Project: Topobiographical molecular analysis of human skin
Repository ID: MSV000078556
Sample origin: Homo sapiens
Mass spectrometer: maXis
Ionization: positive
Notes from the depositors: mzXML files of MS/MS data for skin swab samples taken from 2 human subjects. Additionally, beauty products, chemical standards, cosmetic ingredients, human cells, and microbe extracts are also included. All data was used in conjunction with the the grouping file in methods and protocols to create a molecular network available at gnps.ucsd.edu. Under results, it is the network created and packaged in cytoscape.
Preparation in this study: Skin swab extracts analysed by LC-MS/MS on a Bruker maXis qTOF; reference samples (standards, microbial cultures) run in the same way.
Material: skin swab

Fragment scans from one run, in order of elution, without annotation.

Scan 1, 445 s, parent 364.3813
107.0713	6
133.0853	28
134.0879	6
151.0957	100
152.0957	6
155.1765	7
196.2147	6
243.1046	10
277.1483	7
285.2792	13
347.3145	80
348.3156	16
349.3174	9
349.6630	6

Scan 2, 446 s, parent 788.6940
109.1032	44
115.1106	68
123.1185	42
173.1538	100
227.1238	49
337.0969	70
365.1333	46
383.1136	42
398.3258	47
448.1183	40
539.3952	49
695.5284	42
771.5865	96
786.3846	49

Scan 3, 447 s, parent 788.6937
109.0991	48
119.0864	55
173.1541	100
227.1308	64
231.1972	57
282.1692	50
289.2443	59
337.1131	70
387.1680	57
421.3467	64
648.9869	52
682.4253	59
771.5745	86
786.6233	52

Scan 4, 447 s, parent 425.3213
95.0816	93
139.1016	79
157.0996	68
190.0948	71
221.1953	89
269.1935	75
291.2755	93
296.2061	71
327.3026	71
339.7892	75
386.3117	100
406.2617	79
409.3668	86
423.2822	75

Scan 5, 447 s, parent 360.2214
105.0330	22
106.0366	7
163.0744	100
164.0769	12

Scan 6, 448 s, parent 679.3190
337.1060	47
338.1121	13
365.1358	100
366.1385	22
367.1445	6

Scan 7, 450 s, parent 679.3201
191.1403	4
337.1040	54
338.1095	14
339.1062	3
365.1360	100
366.1382	20
367.1403	4

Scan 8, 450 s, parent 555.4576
133.0849	12
151.0974	9
239.1645	11
309.2792	100
310.2787	32
337.1002	12
397.3185	11
546.8849	42
547.3847	38
547.8895	16
549.3610	13
549.8737	13
550.3580	12
553.2692	13

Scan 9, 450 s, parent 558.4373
149.1316	12
196.0979	10
296.6988	9
309.2801	100
310.2776	21
321.2231	9
546.8856	16
547.8804	15
549.3647	12
549.8722	16
555.3995	67
555.9006	66
556.4030	45
556.9039	15

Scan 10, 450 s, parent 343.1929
105.0331	43
143.0854	5
161.0538	5
161.1270	6
163.0744	100
164.0755	10
191.0580	6
198.0684	5
233.0960	5
246.2344	5
287.2715	5
303.2378	6
341.2647	9
341.3005	5

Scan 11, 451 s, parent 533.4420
133.0840	10
309.2800	100
310.2820	30
435.3664	10
452.3900	12
453.3807	10
457.3471	14
514.3295	10
524.8700	41
525.3702	19
525.8674	23
527.3557	13
527.8506	11
531.3758	16

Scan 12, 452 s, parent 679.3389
337.1041	36
338.1089	8
365.1362	100
366.1389	16
367.1430	4

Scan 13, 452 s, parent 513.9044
133.0830	8
135.1137	7
309.2785	100
310.2806	15
311.2832	8
477.3496	8
502.8571	23
503.3580	14
505.3341	25
505.8380	34
506.3400	8
511.3737	33
511.8725	16
512.3763	8

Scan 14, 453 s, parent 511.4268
121.0988	9
211.1318	8
309.2787	100
310.2813	30
349.1837	7
475.3637	7
502.8570	34
503.3528	21
503.8634	10
505.3316	30
505.8410	19
506.3338	10
506.8358	8
508.3454	8

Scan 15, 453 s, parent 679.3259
243.0966	3
337.1040	60
338.1049	16
339.1141	3
365.1359	100
366.1402	25
367.1400	5
663.4453	3

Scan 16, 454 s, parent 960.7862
99.0438	10
131.0722	5
133.0875	9
252.2039	5
309.2779	100
310.2809	40
311.2820	11
357.0929	5
481.9576	5
530.4008	5
683.3646	7
827.6168	5
943.6552	14
944.6514	8

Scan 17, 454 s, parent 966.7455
116.0638	20
221.1506	20
264.1671	23
309.2810	45
310.2886	28
337.1122	22
337.9039	21
380.2468	20
419.9800	22
683.3939	39
770.5637	23
962.6800	100
963.6926	58
964.6708	29

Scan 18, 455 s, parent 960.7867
181.0946	17
235.1097	18
249.1129	17
309.2785	100
310.2787	50
345.1975	18
365.1327	17
367.9838	17
381.2322	17
613.4296	19
617.2933	22
634.2156	18
830.5422	18
943.6620	22

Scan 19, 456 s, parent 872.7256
115.0807	3
133.0868	4
177.1146	8
309.2784	100
310.2822	19
311.2804	5
354.3106	4
441.3521	3
595.3329	3
855.5993	11
856.5983	10

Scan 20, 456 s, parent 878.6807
175.0721	27
249.1129	28
283.2653	31
309.2727	64
310.2812	58
365.1350	41
385.2762	31
513.7701	28
595.3296	39
596.3378	61
874.6334	100
875.6403	28
875.6594	59
876.7361	28

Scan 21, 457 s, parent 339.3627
115.0789	6
135.1172	7
139.1107	5
149.1316	8
153.1249	6
167.1403	6
177.1634	6
181.1554	7
209.1848	6
279.2680	6
303.3057	9
321.3139	9
322.3202	5
337.1040	100

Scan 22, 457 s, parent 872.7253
121.0958	6
133.0876	4
181.1561	4
275.0670	4
309.2790	100
310.2828	12
311.2903	5
453.3345	6
465.7589	5
667.3427	5
710.3667	4
855.4967	4
855.6088	9
870.5104	4

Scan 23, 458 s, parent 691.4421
227.1274	28
235.0883	32
239.0926	29
337.0967	30
353.0768	35
381.1147	34
395.2829	45
413.2949	43
414.2931	30
467.3564	29
571.4095	100
572.4153	65
592.4355	37
689.4513	38

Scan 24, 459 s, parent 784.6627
109.1008	5
133.0838	5
149.1309	3
309.2781	100
310.2815	32
311.2810	4
312.2852	4
337.1013	4
365.1347	3
397.3366	6
767.5543	11
768.5605	9
769.5436	3
780.4233	3

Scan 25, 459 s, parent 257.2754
103.0747	100
105.0313	30
117.0905	79
135.1171	42
149.1311	73
159.1377	42
163.0752	93
164.0774	42
173.1545	30
177.1606	35
187.1670	39
205.1815	36
219.2026	31
237.2222	39

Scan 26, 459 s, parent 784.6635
123.1198	7
177.1127	6
235.2136	5
287.0897	5
291.2855	5
309.2784	100
310.2804	38
311.2865	6
360.1732	5
507.2788	7
573.4207	5
767.5526	31
768.5545	17
781.4336	7

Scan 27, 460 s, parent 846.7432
115.1094	27
173.1529	100
199.1248	32
231.1990	37
289.2361	39
295.1960	35
347.2814	43
398.3419	27
405.3163	56
505.2975	37
507.3331	27
807.9995	34
829.6304	50
830.6329	32

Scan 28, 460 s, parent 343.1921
105.0327	48
106.0350	4
149.0637	6
153.0860	5
163.0744	100
164.0774	12
179.0777	5
184.9572	5
227.1336	5
273.1910	5
307.1872	5
315.1588	7
320.7210	6
341.1207	5

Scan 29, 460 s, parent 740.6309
108.0859	3
133.0875	5
269.7197	5
309.2785	100
310.2829	21
337.1033	5
529.4355	4
583.2555	3
723.5207	26
724.5323	14
725.5474	4
729.7060	3
738.5351	3

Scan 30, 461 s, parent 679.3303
337.1045	36
338.1064	12
365.1353	100
366.1384	24

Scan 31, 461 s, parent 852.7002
133.0991	53
195.1552	55
217.1304	49
305.0790	47
327.2015	51
365.1367	89
407.3481	47
466.3943	47
509.3456	100
510.3434	68
680.4680	47
808.0004	57
850.6136	77
850.6855	51

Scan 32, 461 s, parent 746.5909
209.0480	67
227.1246	100
233.1901	94
309.2989	69
311.2881	69
417.8073	72
463.2567	75
509.3427	94
528.8821	69
535.7444	67
702.5303	72
741.5693	67
743.0427	67
744.5430	69

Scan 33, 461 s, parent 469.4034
111.0766	35
139.0756	35
157.0835	100
159.1143	39
175.0971	77
213.0047	38
213.1118	35
217.1907	48
423.3273	54
425.3417	46
449.3820	42
452.3749	39
453.3395	57
466.5188	37

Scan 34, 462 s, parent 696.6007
111.0787	6
117.0986	6
133.0854	12
147.1207	7
163.1167	6
185.1329	6
309.2794	100
310.2831	34
381.1074	6
441.3552	10
441.4012	6
679.4973	43
680.5046	13
694.4208	7

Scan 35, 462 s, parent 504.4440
111.0800	18
185.1329	10
213.1113	50
214.1196	20
231.1214	52
232.1276	12
313.2716	55
314.2801	38
406.3775	12
465.3245	15
467.3415	15
469.3495	100
470.3549	35
471.3637	15

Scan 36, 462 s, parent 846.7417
115.1156	65
173.1550	100
231.1912	75
232.1983	60
365.1349	65
393.3022	65
507.3699	65
509.3554	68
510.3701	60
531.2943	65
826.5422	68
843.6132	73
844.0958	83
844.5933	75

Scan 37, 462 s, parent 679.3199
309.2755	5
337.1046	58
338.1063	12
365.1358	100
366.1393	21
367.1433	3
677.4205	3

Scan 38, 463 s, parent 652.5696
177.1099	3
309.2792	31
310.2815	9
337.1043	100
338.1088	20
339.1100	7
353.2975	6
365.1310	3
440.3618	3
635.4732	9
636.4819	7
637.4768	4

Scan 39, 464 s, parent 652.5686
155.1122	4
221.1360	6
309.2783	19
337.1047	100
338.1075	29
339.1140	5
365.1485	5
514.2393	4
619.4136	4
635.4736	7
636.4769	4
637.4379	4
649.4680	5
650.4542	4

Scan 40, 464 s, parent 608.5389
91.0520	8
115.1106	12
205.1141	8
279.2289	13
295.1920	24
309.1880	9
309.2791	100
310.2854	16
366.1442	10
395.3708	8
423.2585	9
591.4414	39
592.4516	13
593.4518	13

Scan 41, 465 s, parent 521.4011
125.0948	27
187.0314	18
227.1241	42
228.1287	18
245.1399	100
313.2724	97
314.2715	38
483.3643	47
484.3716	19
487.3210	20
489.3450	21
518.3320	21
519.3275	23
519.3636	34

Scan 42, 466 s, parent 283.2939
97.0999	27
111.1150	35
115.0763	27
135.1164	55
139.1106	34
149.1305	40
153.1278	45
163.1487	35
167.1437	43
181.1604	29
191.1789	32
247.2406	100
265.2522	64
266.2563	25

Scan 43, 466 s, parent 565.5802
125.0952	20
149.1299	22
171.1374	25
247.2454	28
265.2518	100
266.2558	25
267.2573	19
283.2639	80
309.2787	50
309.3200	18
529.5001	28
530.4976	21
547.4164	22
547.5096	25

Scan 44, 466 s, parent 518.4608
171.0984	11
189.1178	8
227.1271	68
228.1265	15
245.1373	98
246.1434	16
309.2787	50
310.2853	12
313.2729	100
314.2773	28
483.3661	69
484.3755	26
503.3835	9
515.3616	9

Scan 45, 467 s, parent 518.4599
123.1164	9
177.0852	9
227.1277	41
228.1354	9
243.1218	21
245.1385	68
309.2797	40
313.2742	100
314.2807	27
481.3455	11
483.3653	39
484.3652	16
503.3875	17
516.3670	12

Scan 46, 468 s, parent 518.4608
171.1042	5
227.1287	84
228.1321	12
243.1210	14
245.1385	100
246.1402	16
313.2732	94
314.2746	26
331.2787	5
481.3520	7
482.3569	6
483.3654	33
484.3671	27
485.3712	5

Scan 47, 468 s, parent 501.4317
97.1005	8
125.0964	10
147.0749	7
227.1263	61
228.1312	19
239.2309	8
244.1245	8
245.1381	75
246.1422	11
313.2730	100
314.2775	11
482.3518	9
483.3678	67
484.3736	32

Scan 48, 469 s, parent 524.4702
153.0809	26
195.1384	26
211.0909	47
233.0656	26
261.0034	26
266.9600	26
269.2942	25
283.1766	97
395.2208	25
479.3930	57
495.3799	31
521.3438	100
522.2292	29
522.3506	95

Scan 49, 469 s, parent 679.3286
337.1051	68
338.1069	13
365.1366	100
366.1383	36
367.1404	9

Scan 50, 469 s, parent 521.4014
210.1187	7
227.1257	100
228.1304	38
229.1365	9
245.1381	41
246.1438	13
313.2735	33
314.2729	18
315.2817	7
400.4038	7
483.3662	44
484.3681	28
485.3668	15
519.3563	7

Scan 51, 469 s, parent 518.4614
95.0834	9
177.0880	8
227.1280	76
228.1299	12
243.1226	25
245.1392	34
246.1415	11
313.2716	62
314.2748	13
481.3503	31
482.3560	15
483.3675	100
484.3717	32
485.3818	14

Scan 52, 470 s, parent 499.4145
125.0956	9
169.0857	9
171.1023	14
227.1286	49
228.1327	9
243.1205	17
245.1393	36
261.1148	13
313.2746	47
314.2783	19
459.3367	9
481.3519	28
483.3667	100
484.3730	32

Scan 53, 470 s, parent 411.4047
95.0854	40
107.0508	56
107.0857	54
119.0863	42
124.1221	60
129.0701	48
163.1447	48
191.1762	42
242.2016	44
245.2247	46
255.2126	42
329.1862	48
347.7957	48
394.3325	100

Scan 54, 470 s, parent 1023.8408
483.3710	3
521.3473	8
522.3499	4
523.3609	100
524.3635	29
525.3666	10

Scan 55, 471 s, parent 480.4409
121.1018	22
126.9557	22
171.0985	33
189.1077	43
201.0851	22
205.0999	26
209.1257	21
213.1528	30
227.1279	100
261.2125	22
269.2847	24
295.1018	21
411.3669	23
435.3672	53

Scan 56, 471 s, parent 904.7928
118.0904	52
173.1520	100
231.1919	98
233.0779	57
263.0602	46
289.2368	44
337.1018	78
347.2769	44
523.3643	56
556.7659	46
612.9379	48
722.8801	44
888.6868	48
902.6578	52

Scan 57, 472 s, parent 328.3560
109.0637	19
111.0850	20
121.0993	21
123.1141	22
127.1147	19
149.0589	100
154.8894	21
195.2108	21
198.1836	22
204.0874	20
257.1793	19
275.2702	36
310.3104	58
311.3127	39

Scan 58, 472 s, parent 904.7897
117.0879	42
161.0892	42
173.1535	100
175.1327	39
207.1207	40
231.1918	100
235.1281	40
425.3840	40
466.1926	40
887.6311	48
887.6698	81
888.6620	40
901.6182	48
902.6556	68

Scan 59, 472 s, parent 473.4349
107.0878	11
125.0964	15
217.1420	38
227.1845	16
239.2376	26
264.0574	9
269.1802	9
313.2741	60
314.2717	20
331.2914	12
343.2132	9
455.3722	100
456.3782	32
457.3858	10

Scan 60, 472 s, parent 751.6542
115.1113	23
173.1538	32
175.1327	16
221.1375	16
239.1461	27
259.1695	26
337.1016	40
365.1332	21
424.3226	17
426.7465	16
475.2359	23
738.2110	17
747.5349	18
749.5403	100
